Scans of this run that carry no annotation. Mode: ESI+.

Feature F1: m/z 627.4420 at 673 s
624.030; 100 | 621.415; 83 | 447.292; 79 | 389.251; 76 | 505.336; 64 | 563.378; 59 | 371.241; 56 | 438.287; 51 | 409.268; 50 | 467.307; 42 | 380.247; 37 | 496.332; 35 | 117.093; 31 | 351.227; 30 | 438.789; 29 | 157.102; 29 | 186.124; 28 | 175.134; 26 | 622.425; 25 | 331.208; 25 | 313.197; 21 | 506.338; 21

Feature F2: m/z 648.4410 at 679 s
648.440; 100 | 563.374; 3 | 505.333; 3 | 467.310; 3 | 447.295; 2 | 496.332; 2 | 438.283; 2 | 438.788; 2 | 467.813; 2 | 331.211; 2 | 409.269; 2 | 409.772; 2 | 389.248; 2 | 117.093; 2 | 380.247; 2 | 313.201; 1 | 448.298; 1 | 621.421; 1 | 342.219; 1 | 622.425; 1 | 371.241; 1 | 629.087; 1

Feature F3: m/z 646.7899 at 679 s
447.295; 100 | 467.311; 71 | 409.268; 68 | 505.335; 66 | 389.251; 53 | 467.806; 51 | 621.416; 50 | 438.287; 48 | 331.208; 44 | 380.247; 44 | 186.125; 43 | 563.380; 43 | 438.788; 42 | 175.132; 37 | 622.424; 32 | 313.207; 30 | 466.302; 30 | 496.833; 29 | 273.188; 27 | 503.316; 25

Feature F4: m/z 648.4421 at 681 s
648.443; 100 | 621.420; 2 | 438.288; 2 | 447.292; 2 | 505.335; 2 | 409.265; 2 | 389.251; 2 | 467.309; 2 | 496.331; 1 | 351.227; 1 | 313.197; 1 | 563.376; 1 | 448.305; 1 | 496.827; 1 | 438.787; 1 | 380.246; 1 | 409.773; 1 | 554.376; 1 | 466.295; 1 | 175.132; 1 | 525.344; 1 | 564.380; 1

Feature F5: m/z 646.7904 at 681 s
505.332; 100 | 563.373; 98 | 438.291; 95 | 447.292; 89 | 389.252; 83 | 621.417; 83 | 438.789; 72 | 467.816; 67 | 525.349; 63 | 467.309; 61 | 186.122; 56 | 409.265; 56 | 380.247; 54 | 117.091; 44 | 331.211; 42 | 371.236; 41 | 157.103; 37 | 622.415; 32 | 351.220; 32 | 564.380; 32 | 496.833; 31 | 175.134; 30

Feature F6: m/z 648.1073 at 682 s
648.107; 100 | 447.296; 3 | 438.288; 3 | 389.251; 2 | 563.377; 2 | 505.334; 2 | 621.417; 2 | 409.266; 2 | 496.328; 2 | 467.306; 2 | 467.810; 1 | 380.246; 1 | 313.202; 1 | 409.769; 1 | 186.125; 1 | 448.296; 1 | 117.091; 1 | 438.791; 1 | 380.746; 1 | 525.355; 1 | 342.223; 1 | 554.371; 1

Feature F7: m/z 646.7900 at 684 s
447.294; 100 | 467.309; 93 | 563.374; 89 | 380.245; 88 | 621.417; 86 | 389.250; 76 | 505.337; 76 | 438.288; 74 | 409.265; 60 | 496.331; 59 | 496.830; 49 | 313.196; 48 | 409.768; 46 | 117.092; 46 | 351.225; 42 | 331.209; 39 | 380.748; 37 | 622.422; 37 | 525.349; 37 | 564.380; 36 | 429.288; 34 | 438.790; 34

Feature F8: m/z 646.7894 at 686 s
447.295; 100 | 438.285; 98 | 563.376; 93 | 467.309; 86 | 505.334; 85 | 621.417; 82 | 389.252; 77 | 380.246; 75 | 409.269; 64 | 496.328; 47 | 467.811; 42 | 438.789; 42 | 380.748; 41 | 117.091; 38 | 525.850; 37 | 313.200; 37 | 622.423; 37 | 525.350; 30 | 371.241; 29 | 409.771; 29 | 175.131; 28 | 351.225; 27

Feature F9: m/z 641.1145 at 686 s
438.288; 100 | 409.266; 77 | 467.308; 67 | 380.247; 66 | 447.293; 66 | 505.335; 60 | 496.331; 56 | 389.255; 48 | 351.226; 42 | 409.769; 41 | 438.793; 39 | 467.814; 37 | 525.351; 37 | 496.830; 35 | 117.091; 32 | 371.242; 32 | 313.198; 29 | 380.745; 29 | 563.375; 28 | 175.133; 28 | 342.219; 27 | 331.207; 26

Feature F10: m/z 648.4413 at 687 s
648.441; 100 | 447.295; 2 | 438.287; 2 | 467.307; 2 | 389.253; 2 | 621.419; 2 | 496.330; 2 | 505.336; 2 | 409.267; 2 | 380.248; 2 | 563.377; 1 | 117.091; 1 | 525.352; 1 | 313.197; 1 | 467.812; 1 | 438.792; 1 | 331.209; 1 | 622.425; 1 | 409.767; 1 | 506.342; 1 | 175.135; 1 | 186.124; 1

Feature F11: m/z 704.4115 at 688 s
648.105; 100 | 648.440; 98 | 648.774; 54 | 649.111; 32 | 649.782; 8 | 649.442; 7

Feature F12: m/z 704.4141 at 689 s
648.440; 100 | 648.104; 93 | 648.771; 63 | 649.110; 33 | 203.053; 7 | 190.906; 4 | 649.439; 4

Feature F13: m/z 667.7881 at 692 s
667.788; 100 | 648.110; 16 | 648.446; 12 | 648.772; 7 | 438.290; 5 | 649.118; 3 | 409.771; 2 | 505.330; 2 | 438.789; 2 | 447.293; 2 | 313.203; 2 | 496.326; 2 | 525.333; 2

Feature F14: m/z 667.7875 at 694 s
667.789; 100 | 648.108; 4 | 438.292; 4 | 648.435; 3 | 389.249; 3 | 186.123; 2 | 648.777; 2 | 447.292; 2 | 525.347; 2 | 563.380; 2 | 496.328; 2 | 175.133; 1 | 467.809; 1 | 603.413; 1 | 313.200; 1 | 409.764; 1 | 438.794; 1 | 380.248; 1 | 467.305; 1 | 621.406; 1 | 117.090; 1 | 496.829; 1

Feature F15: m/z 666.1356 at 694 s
447.291; 100 | 409.266; 95 | 621.419; 85 | 467.309; 69 | 648.105; 67 | 389.255; 65 | 525.354; 59 | 186.125; 56 | 438.791; 55 | 438.285; 54 | 563.379; 48 | 496.331; 45 | 342.218; 44 | 136.063; 44 | 648.782; 43 | 505.332; 42 | 648.439; 42 | 409.762; 41 | 663.467; 41 | 380.747; 40 | 117.093; 39 | 496.830; 38

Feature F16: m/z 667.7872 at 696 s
667.788; 100 | 621.422; 3 | 447.296; 2 | 438.288; 2 | 496.330; 2 | 409.269; 2 | 467.307; 2 | 563.371; 2 | 380.746; 1 | 409.769; 1 | 525.347; 1 | 389.253; 1 | 380.245; 1 | 505.334; 1 | 175.133; 1 | 438.791; 1 | 648.110; 1 | 648.436; 1 | 622.427; 1 | 117.092; 1 | 429.281; 1 | 448.297; 1

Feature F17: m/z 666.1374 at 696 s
467.309; 100 | 438.287; 92 | 563.377; 91 | 409.270; 83 | 389.252; 81 | 447.293; 73 | 467.812; 69 | 505.333; 64 | 409.770; 62 | 496.330; 58 | 621.424; 53 | 429.287; 40 | 342.217; 37 | 175.129; 35 | 525.840; 35 | 215.147; 34 | 371.234; 33 | 380.249; 33 | 506.335; 33 | 117.092; 32 | 313.197; 31 | 233.175; 31

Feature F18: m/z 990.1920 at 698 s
990.186; 100 | 988.651; 6 | 853.592; 3 | 157.104; 2 | 622.410; 2 | 795.534; 2 | 737.474; 2 | 912.619; 2 | 679.464; 2 | 175.130; 2

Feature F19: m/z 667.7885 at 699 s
667.788; 100 | 409.265; 2 | 438.286; 2 | 467.310; 2 | 505.336; 2 | 447.292; 2 | 621.416; 2 | 380.247; 2 | 389.251; 1 | 563.374; 1 | 525.348; 1 | 438.790; 1 | 117.093; 1 | 496.831; 1 | 496.329; 1 | 409.769; 1 | 371.243; 1 | 554.373; 1 | 351.225; 1 | 342.216; 1 | 313.197; 1 | 506.340; 1

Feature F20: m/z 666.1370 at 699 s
447.293; 100 | 563.378; 79 | 409.266; 73 | 496.330; 72 | 467.310; 69 | 621.419; 67 | 380.245; 66 | 438.288; 59 | 389.251; 52 | 351.228; 51 | 525.351; 47 | 505.334; 45 | 409.767; 43 | 467.810; 38 | 554.376; 34 | 117.092; 34 | 497.333; 31 | 448.300; 29 | 313.195; 28 | 438.786; 27 | 525.855; 26 | 331.211; 24

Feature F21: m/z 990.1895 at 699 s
990.188; 100 | 988.660; 9 | 621.420; 3 | 853.586; 3 | 737.503; 3 | 795.547; 3 | 679.459; 3 | 987.694; 3 | 244.169; 2 | 186.121; 2 | 987.209; 2 | 911.650; 2 | 505.321; 2 | 796.546; 2 | 175.132; 2 | 563.371; 2 | 988.199; 2 | 447.292; 2 | 215.147; 1 | 389.248; 1 | 331.208; 1 | 87.048; 1

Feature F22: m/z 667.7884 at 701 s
667.788; 100 | 447.293; 2 | 467.306; 2 | 438.289; 2 | 389.250; 2 | 621.419; 2 | 505.335; 2 | 409.267; 2 | 380.246; 2 | 563.377; 1 | 438.789; 1 | 496.329; 1 | 409.769; 1 | 313.200; 1 | 117.093; 1 | 496.830; 1 | 525.350; 1 | 467.812; 1 | 380.749; 1 | 554.368; 1 | 622.424; 1 | 564.381; 1

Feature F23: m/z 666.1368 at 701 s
467.312; 100 | 447.292; 99 | 438.290; 95 | 621.418; 92 | 505.334; 85 | 409.269; 71 | 380.247; 70 | 389.251; 68 | 496.334; 65 | 563.378; 63 | 351.227; 48 | 467.810; 47 | 438.790; 40 | 117.092; 38 | 409.768; 34 | 175.132; 31 | 313.200; 31 | 525.355; 30 | 380.745; 30 | 371.240; 29 | 496.829; 28 | 564.375; 22

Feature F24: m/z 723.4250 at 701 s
667.789; 100 | 667.453; 85 | 668.123; 65 | 668.454; 30 | 668.786; 13 | 669.476; 3 | 226.950; 3 | 669.129; 3 | 685.440; 3

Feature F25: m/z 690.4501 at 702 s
667.790; 100 | 668.122; 76 | 667.454; 69 | 668.455; 27 | 668.787; 12 | 687.461; 3 | 667.705; 3 | 669.131; 3 | 667.382; 3 | 668.529; 3

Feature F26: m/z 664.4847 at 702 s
621.418; 100 | 467.309; 99 | 447.294; 98 | 438.285; 97 | 409.268; 85 | 496.329; 81 | 563.374; 79 | 505.335; 77 | 389.253; 70 | 380.247; 64 | 525.351; 55 | 438.789; 55 | 117.091; 54 | 409.769; 50 | 467.813; 45 | 351.225; 44 | 313.198; 40 | 496.832; 35 | 175.133; 34 | 554.369; 33 | 186.122; 31 | 506.336; 30

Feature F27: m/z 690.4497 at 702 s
667.454; 100 | 667.789; 98 | 668.121; 68 | 668.457; 35 | 668.799; 17 | 687.458; 7 | 668.383; 5 | 687.807; 5 | 669.129; 4 | 687.140; 3

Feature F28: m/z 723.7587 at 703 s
667.788; 100 | 667.455; 67 | 668.122; 49 | 668.461; 26 | 668.787; 9 | 685.434; 4 | 216.926; 3

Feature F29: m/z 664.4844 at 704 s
447.293; 100 | 409.267; 96 | 467.309; 94 | 438.288; 92 | 621.417; 82 | 389.251; 78 | 496.329; 69 | 505.333; 67 | 380.241; 66 | 563.374; 60 | 467.811; 57 | 525.353; 54 | 496.832; 46 | 409.765; 45 | 371.241; 43 | 438.790; 41 | 351.224; 39 | 313.199; 36 | 554.373; 34 | 622.420; 34 | 157.103; 33 | 525.851; 33

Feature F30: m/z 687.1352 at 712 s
687.135; 100 | 685.435; 13 | 467.310; 3 | 667.447; 3 | 409.271; 2 | 496.334; 2 | 668.120; 2 | 438.288; 2 | 679.460; 2 | 667.787; 2 | 505.336; 2 | 621.428; 2 | 389.251; 2 | 447.288; 2 | 117.091; 2 | 554.376; 1 | 380.243; 1 | 438.790; 1 | 685.367; 1 | 351.229; 1 | 186.124; 1 | 563.380; 1

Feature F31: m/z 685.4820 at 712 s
467.309; 100 | 447.296; 94 | 679.462; 89 | 563.376; 89 | 380.248; 86 | 438.285; 76 | 525.350; 72 | 496.332; 68 | 667.456; 66 | 467.818; 58 | 389.253; 55 | 409.263; 55 | 621.423; 49 | 505.335; 47 | 215.144; 45 | 667.790; 44 | 409.768; 42 | 554.367; 37 | 496.829; 36 | 331.199; 34 | 680.469; 32 | 351.222; 29

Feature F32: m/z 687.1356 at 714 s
687.135; 100 | 685.434; 4 | 447.294; 3 | 679.458; 3 | 438.290; 2 | 467.313; 2 | 496.330; 2 | 621.419; 2 | 389.250; 2 | 525.349; 2 | 563.377; 2 | 505.328; 2 | 409.264; 1 | 438.790; 1 | 496.828; 1 | 380.250; 1 | 157.104; 1 | 351.225; 1 | 583.393; 1 | 554.370; 1 | 175.134; 1 | 667.787; 1

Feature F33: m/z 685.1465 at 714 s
467.309; 100 | 438.289; 88 | 447.294; 87 | 409.268; 79 | 679.458; 76 | 505.338; 73 | 563.378; 72 | 621.417; 69 | 496.331; 66 | 389.251; 55 | 371.243; 51 | 438.789; 50 | 525.348; 49 | 467.809; 48 | 409.772; 43 | 496.835; 41 | 380.246; 39 | 554.876; 31 | 583.892; 28 | 554.369; 28 | 117.091; 27 | 622.422; 25

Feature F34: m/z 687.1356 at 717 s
687.135; 100 | 409.267; 2 | 467.308; 2 | 496.332; 2 | 679.456; 2 | 505.334; 2 | 447.292; 2 | 438.291; 2 | 563.377; 2 | 389.249; 1 | 380.247; 1 | 621.419; 1 | 467.811; 1 | 685.437; 1 | 525.348; 1 | 409.767; 1 | 496.830; 1 | 380.748; 1 | 117.093; 1 | 313.199; 1 | 680.464; 1 | 438.790; 1

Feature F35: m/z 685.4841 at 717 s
409.268; 100 | 467.307; 94 | 438.288; 90 | 447.291; 88 | 496.328; 84 | 505.335; 75 | 621.419; 73 | 563.377; 72 | 380.246; 60 | 389.253; 59 | 679.461; 57 | 438.790; 55 | 467.808; 55 | 496.832; 53 | 525.350; 52 | 409.770; 45 | 680.468; 40 | 117.093; 37 | 554.370; 36 | 371.240; 36 | 351.224; 35 | 157.103; 33

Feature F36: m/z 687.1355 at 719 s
687.135; 100 | 447.293; 2 | 438.288; 2 | 467.308; 2 | 496.329; 2 | 679.463; 2 | 409.266; 2 | 389.249; 1 | 563.375; 1 | 525.353; 1 | 505.332; 1 | 380.246; 1 | 621.416; 1 | 685.440; 1 | 467.811; 1 | 496.830; 1 | 554.368; 1 | 438.791; 1 | 313.197; 1 | 351.225; 1 | 380.749; 1 | 175.132; 1

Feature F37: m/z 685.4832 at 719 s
438.288; 100 | 679.461; 82 | 409.269; 81 | 467.307; 77 | 447.293; 72 | 525.351; 72 | 505.336; 71 | 380.247; 66 | 563.377; 64 | 621.417; 60 | 438.790; 59 | 389.252; 55 | 496.328; 52 | 409.769; 48 | 467.811; 48 | 175.132; 44 | 117.092; 43 | 496.833; 40 | 525.854; 37 | 313.197; 36 | 554.373; 35 | 351.227; 34

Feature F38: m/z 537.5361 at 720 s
282.279; 100 | 283.283; 22 | 299.305; 21 | 281.296; 13 | 537.539; 5 | 284.287; 4 | 300.303; 3 | 254.248; 2 | 535.316; 2

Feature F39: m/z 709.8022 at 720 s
687.135; 100 | 686.801; 93 | 687.470; 73 | 687.805; 34 | 688.136; 11 | 688.474; 4 | 687.402; 4 | 706.149; 4 | 707.147; 3 | 686.977; 2 | 687.218; 2 | 706.815; 2

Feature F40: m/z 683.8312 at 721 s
447.293; 100 | 409.267; 95 | 438.286; 94 | 467.309; 88 | 679.463; 82 | 389.251; 68 | 621.417; 67 | 505.336; 57 | 496.326; 53 | 380.246; 52 | 525.356; 49 | 563.377; 47 | 554.371; 43 | 496.831; 43 | 409.768; 42 | 438.789; 40 | 467.812; 40 | 525.849; 40 | 371.240; 39 | 351.226; 36 | 117.090; 27 | 380.750; 26

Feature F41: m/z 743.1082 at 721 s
687.138; 100 | 686.802; 95 | 687.470; 51 | 687.804; 29 | 688.147; 15 | 689.561; 7 | 80.950; 5 | 688.475; 4 | 687.355; 3

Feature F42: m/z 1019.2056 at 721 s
1019.210; 100 | 679.455; 2 | 737.504; 2 | 911.622; 2 | 853.579; 2 | 1017.656; 2 | 157.100; 2 | 175.128; 2 | 273.189; 2 | 505.342; 2 | 796.546; 2

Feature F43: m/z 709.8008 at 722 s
687.135; 100 | 686.801; 87 | 687.470; 56 | 687.804; 32 | 688.138; 17 | 706.152; 8 | 706.492; 7 | 706.818; 7 | 688.476; 5 | 687.598; 3 | 707.145; 3

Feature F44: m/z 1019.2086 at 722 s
1019.210; 100 | 795.545; 3 | 969.665; 3 | 117.093; 3 | 1017.673; 2 | 1016.705; 2 | 679.462; 2 | 563.369; 2 | 389.252; 2 | 175.131; 2

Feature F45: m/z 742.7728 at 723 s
686.799; 100 | 687.135; 96 | 687.473; 69 | 687.807; 33 | 688.138; 15 | 689.578; 4 | 688.470; 3 | 132.988; 3

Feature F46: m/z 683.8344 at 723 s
409.268; 100 | 467.310; 85 | 438.287; 79 | 679.462; 71 | 447.293; 67 | 496.329; 65 | 389.250; 64 | 621.415; 53 | 380.245; 50 | 467.808; 49 | 563.376; 49 | 525.352; 48 | 409.768; 47 | 438.793; 46 | 505.336; 46 | 554.371; 31 | 117.092; 30 | 496.828; 28 | 351.226; 26 | 371.242; 25 | 525.854; 24 | 313.199; 24

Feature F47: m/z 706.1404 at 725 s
686.800; 100 | 687.138; 86 | 706.146; 66 | 687.469; 53 | 687.799; 12 | 688.142; 11 | 409.262; 4 | 423.773; 4

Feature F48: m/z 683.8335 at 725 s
467.309; 100 | 409.267; 91 | 380.246; 90 | 496.329; 86 | 438.288; 82 | 447.294; 77 | 409.770; 75 | 679.462; 74 | 525.350; 73 | 389.251; 67 | 621.419; 61 | 563.375; 57 | 438.790; 54 | 505.336; 48 | 467.811; 46 | 117.091; 44 | 496.834; 44 | 554.874; 36 | 554.368; 36 | 313.199; 34 | 175.134; 28 | 583.390; 28

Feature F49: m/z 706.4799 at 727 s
706.482; 100 | 686.800; 40 | 687.132; 39 | 687.469; 19 | 687.802; 16 | 554.375; 4 | 505.330; 3 | 690.451; 3 | 380.246; 2 | 621.419; 2 | 690.130; 2 | 481.297; 2 | 467.819; 2 | 686.730; 2 | 445.278; 2

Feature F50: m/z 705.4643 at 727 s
686.803; 100 | 687.135; 79 | 705.462; 77 | 687.465; 39 | 687.802; 28 | 371.238; 11 | 563.379; 10 | 505.336; 10 | 409.263; 7 | 87.045; 7 | 496.338; 6 | 525.357; 6 | 621.429; 6 | 438.786; 6

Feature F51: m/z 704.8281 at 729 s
686.798; 100 | 687.133; 88 | 687.473; 45 | 525.351; 26 | 380.249; 23 | 690.127; 23 | 438.286; 23 | 690.470; 20 | 496.322; 18 | 487.823; 17 | 496.828; 16 | 687.813; 16 | 525.850; 15 | 409.267; 15 | 621.410; 14 | 117.089; 14 | 409.762; 14 | 371.237; 14 | 679.479; 13 | 313.203; 12 | 389.248; 12

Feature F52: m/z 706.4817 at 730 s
706.481; 100 | 687.135; 8 | 686.804; 6 | 687.474; 3 | 438.287; 3 | 380.244; 2 | 447.290; 2 | 409.269; 2 | 621.420; 2 | 679.461; 2 | 525.347; 2 | 496.329; 2 | 563.373; 2 | 331.209; 2 | 687.806; 2 | 389.254; 2 | 467.302; 2 | 505.328; 2 | 371.243; 2 | 467.817; 1 | 688.130; 1 | 380.745; 1

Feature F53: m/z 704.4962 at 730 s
686.800; 100 | 438.290; 61 | 687.130; 58 | 389.249; 49 | 409.268; 49 | 409.771; 46 | 447.294; 40 | 679.462; 38 | 525.350; 35 | 505.330; 34 | 342.223; 31 | 117.092; 27 | 496.841; 27 | 621.420; 25 | 157.126; 23 | 371.243; 22 | 475.284; 22 | 380.245; 21 | 175.136; 21 | 438.793; 21 | 690.457; 20 | 680.462; 20

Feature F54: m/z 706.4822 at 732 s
706.483; 100 | 496.330; 2 | 525.351; 2 | 467.310; 2 | 687.140; 2 | 409.268; 2 | 438.286; 2 | 447.291; 2 | 679.457; 2 | 621.418; 1 | 380.249; 1 | 554.375; 1 | 175.134; 1 | 505.330; 1 | 438.784; 1 | 687.474; 1 | 389.253; 1 | 467.807; 1 | 583.386; 1 | 117.092; 1 | 466.303; 1 | 351.223; 1

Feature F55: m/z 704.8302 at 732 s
409.268; 100 | 467.308; 96 | 505.331; 94 | 447.292; 90 | 621.414; 72 | 525.350; 69 | 438.285; 69 | 496.331; 61 | 554.372; 55 | 380.249; 51 | 686.802; 47 | 313.200; 46 | 389.250; 46 | 496.830; 46 | 467.810; 45 | 679.458; 44 | 175.132; 42 | 186.125; 37 | 342.220; 37 | 438.793; 36 | 409.765; 35 | 687.472; 35

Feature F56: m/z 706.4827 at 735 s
706.484; 100 | 409.267; 3 | 438.286; 2 | 467.310; 2 | 380.247; 2 | 447.294; 2 | 505.336; 2 | 389.253; 2 | 496.331; 2 | 621.419; 2 | 525.350; 2 | 679.460; 2 | 351.223; 1 | 563.378; 1 | 496.835; 1 | 554.874; 1 | 438.792; 1 | 467.811; 1 | 331.209; 1 | 525.853; 1 | 313.201; 1 | 680.467; 1

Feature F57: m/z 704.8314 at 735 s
438.292; 100 | 409.269; 91 | 496.333; 87 | 380.248; 80 | 447.297; 77 | 467.306; 70 | 525.351; 66 | 351.228; 59 | 679.460; 59 | 621.419; 57 | 505.332; 55 | 380.752; 52 | 157.104; 44 | 438.787; 44 | 313.199; 38 | 389.252; 38 | 554.372; 37 | 409.767; 36 | 563.376; 36 | 583.388; 34 | 496.830; 33 | 525.853; 33

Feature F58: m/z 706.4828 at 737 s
706.483; 100 | 467.310; 2 | 409.266; 2 | 438.287; 2 | 447.295; 2 | 679.465; 2 | 389.252; 2 | 496.330; 2 | 525.352; 1 | 621.420; 1 | 505.333; 1 | 380.247; 1 | 409.772; 1 | 467.809; 1 | 563.375; 1 | 438.788; 1 | 351.225; 1 | 554.873; 1 | 554.372; 1 | 496.835; 1 | 371.240; 1 | 380.747; 1

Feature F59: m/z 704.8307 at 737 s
438.289; 100 | 409.266; 95 | 496.330; 92 | 467.308; 89 | 679.459; 81 | 447.298; 81 | 505.336; 74 | 389.253; 65 | 380.247; 62 | 525.348; 56 | 117.091; 54 | 409.769; 53 | 554.373; 53 | 554.877; 50 | 563.381; 50 | 438.793; 49 | 621.420; 44 | 467.807; 44 | 351.223; 39 | 680.467; 38 | 186.124; 37 | 496.831; 37

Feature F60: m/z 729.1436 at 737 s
706.482; 100 | 706.146; 84 | 706.820; 60 | 707.150; 18 | 707.487; 9 | 707.823; 5 | 727.456; 5 | 725.480; 5 | 686.437; 4 | 685.439; 3

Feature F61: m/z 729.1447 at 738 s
706.483; 100 | 706.147; 91 | 706.815; 74 | 707.151; 33 | 707.488; 14 | 685.430; 6 | 727.483; 5 | 707.816; 5 | 725.483; 4 | 725.828; 4 | 706.669; 4 | 686.430; 3

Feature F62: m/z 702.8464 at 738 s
409.267; 100 | 438.288; 97 | 467.309; 78 | 447.293; 76 | 525.351; 72 | 380.247; 64 | 679.458; 61 | 496.327; 60 | 467.811; 59 | 389.250; 57 | 505.335; 55 | 621.417; 54 | 563.375; 48 | 351.226; 48 | 438.788; 47 | 525.850; 46 | 496.828; 45 | 554.374; 44 | 409.771; 44 | 554.877; 33 | 680.463; 31 | 583.396; 31

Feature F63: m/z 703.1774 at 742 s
438.291; 100 | 467.309; 83 | 409.265; 74 | 447.293; 67 | 380.247; 62 | 505.336; 58 | 389.249; 57 | 496.328; 54 | 525.353; 53 | 563.373; 51 | 679.458; 48 | 496.833; 45 | 117.093; 44 | 438.790; 43 | 409.768; 43 | 621.422; 42 | 313.200; 38 | 525.851; 37 | 351.224; 37 | 380.748; 36 | 467.807; 36 | 554.370; 35

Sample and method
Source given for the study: food fermentation metagenome
MS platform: maXis
Preparation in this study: Standard ethanol extraction; C18 reversed-phase UHPLC, Bruker maXis Impact, positive polarity data-dependent LC-MS/MS.
Extract: ethanol
Method: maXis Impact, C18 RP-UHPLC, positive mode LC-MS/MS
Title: GFOP - Food - Plate4 fermented
MassIVE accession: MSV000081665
